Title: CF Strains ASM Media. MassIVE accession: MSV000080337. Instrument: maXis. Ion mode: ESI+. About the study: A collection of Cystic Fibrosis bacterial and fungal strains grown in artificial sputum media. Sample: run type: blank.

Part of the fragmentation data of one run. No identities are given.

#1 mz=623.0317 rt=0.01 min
- 623.0327 100%
- 558.0181 35%
- 541.0075 10%
- 540.0063 93%
- 477.9906 49%
- 475.9958 23%
- 455.9882 41%
- 415.9725 14%
- 393.9698 25%
- 353.9543 10%
- 351.9610 15%
- 331.9541 17%
- 289.9454 10%
- 287.9462 12%

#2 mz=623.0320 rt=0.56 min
- 623.0343 100%
- 558.0164 34%
- 541.0073 17%
- 540.0051 83%
- 477.9882 47%
- 475.9948 19%
- 457.9815 10%
- 455.9880 18%
- 415.9761 23%
- 413.9756 13%
- 395.9598 8%
- 393.9723 17%
- 351.9605 12%
- 331.9525 16%

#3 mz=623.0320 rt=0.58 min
- 623.0292 100%
- 558.0776 6%
- 558.0162 24%
- 541.0060 7%
- 540.0053 62%
- 477.9883 21%
- 475.9925 14%
- 455.9857 10%
- 415.9717 8%
- 413.9772 18%
- 395.9656 6%
- 393.9708 13%
- 331.9542 6%
- 291.9395 9%

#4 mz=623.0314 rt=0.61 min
- 623.0313 96%
- 558.0150 47%
- 541.0122 20%
- 540.0051 100%
- 477.9886 35%
- 475.9945 27%
- 455.9887 21%
- 415.9691 18%
- 413.9790 17%
- 393.9705 18%
- 331.9533 14%
- 289.9472 8%
- 269.9393 11%
- 245.9366 8%

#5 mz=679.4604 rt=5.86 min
- 679.4579 100%
- 677.2808 10%
- 652.0776 9%
- 577.0029 10%
- 565.9828 9%
- 486.9324 9%
- 449.1892 9%
- 402.9032 9%
- 338.9764 9%
- 336.9738 13%
- 256.8710 9%
- 207.0977 11%
- 154.9370 12%
- 151.0033 11%

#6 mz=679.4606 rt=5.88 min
- 679.4576 100%
- 675.5333 8%
- 653.2151 8%
- 622.0333 7%
- 599.1961 8%
- 524.0342 7%
- 516.9053 8%
- 514.9683 9%
- 498.1910 8%
- 270.9365 8%
- 235.1753 7%
- 149.0287 7%
- 142.9476 8%
- 117.0895 10%

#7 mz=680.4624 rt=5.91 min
- 680.4632 100%
- 622.0257 38%
- 589.1609 25%
- 568.1175 25%
- 509.2596 27%
- 454.7590 29%
- 430.8430 25%
- 386.9092 24%
- 340.0385 25%
- 316.8524 26%
- 235.0380 24%
- 158.9964 30%
- 136.0778 30%
- 131.0036 32%

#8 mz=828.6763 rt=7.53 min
- 762.5312 12%
- 690.6298 16%
- 688.6356 13%
- 643.0019 13%
- 627.5455 14%
- 367.3729 12%
- 322.9316 12%
- 185.0805 12%
- 184.1045 12%
- 184.0719 100%
- 163.9980 13%
- 143.1399 14%
- 123.1191 13%
- 86.0956 16%

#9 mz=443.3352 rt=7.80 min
- 443.3340 100%
- 437.3368 5%
- 413.7844 11%
- 402.3683 11%
- 383.1917 7%
- 360.2376 7%
- 357.1805 7%
- 308.7696 8%
- 288.8526 11%
- 253.0966 13%
- 224.1649 6%
- 184.1208 13%
- 149.0262 8%
- 86.1086 13%

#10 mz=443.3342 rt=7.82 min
- 443.3354 100%
- 403.1941 10%
- 399.2403 11%
- 385.1787 9%
- 378.2038 8%
- 367.0912 9%
- 318.9432 9%
- 265.2890 8%
- 242.2851 9%
- 160.9852 11%
- 149.0941 8%
- 142.9450 9%
- 125.8717 8%
- 124.0850 10%

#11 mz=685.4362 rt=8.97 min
- 685.4360 100%
- 682.6553 10%
- 665.4601 10%
- 648.5336 13%
- 631.0165 13%
- 552.3350 15%
- 509.3265 12%
- 468.3130 10%
- 405.2043 10%
- 340.1373 10%
- 259.1602 11%
- 248.0714 11%
- 184.0735 10%
- 157.1269 15%

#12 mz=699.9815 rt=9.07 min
- 699.9891 10%
- 561.4847 13%
- 339.2911 6%
- 319.0606 7%
- 283.2784 6%
- 259.0963 7%
- 245.1403 7%
- 244.1656 8%
- 225.0409 7%
- 212.2038 7%
- 184.0722 100%
- 175.1299 10%
- 117.0896 7%
- 49.9142 6%
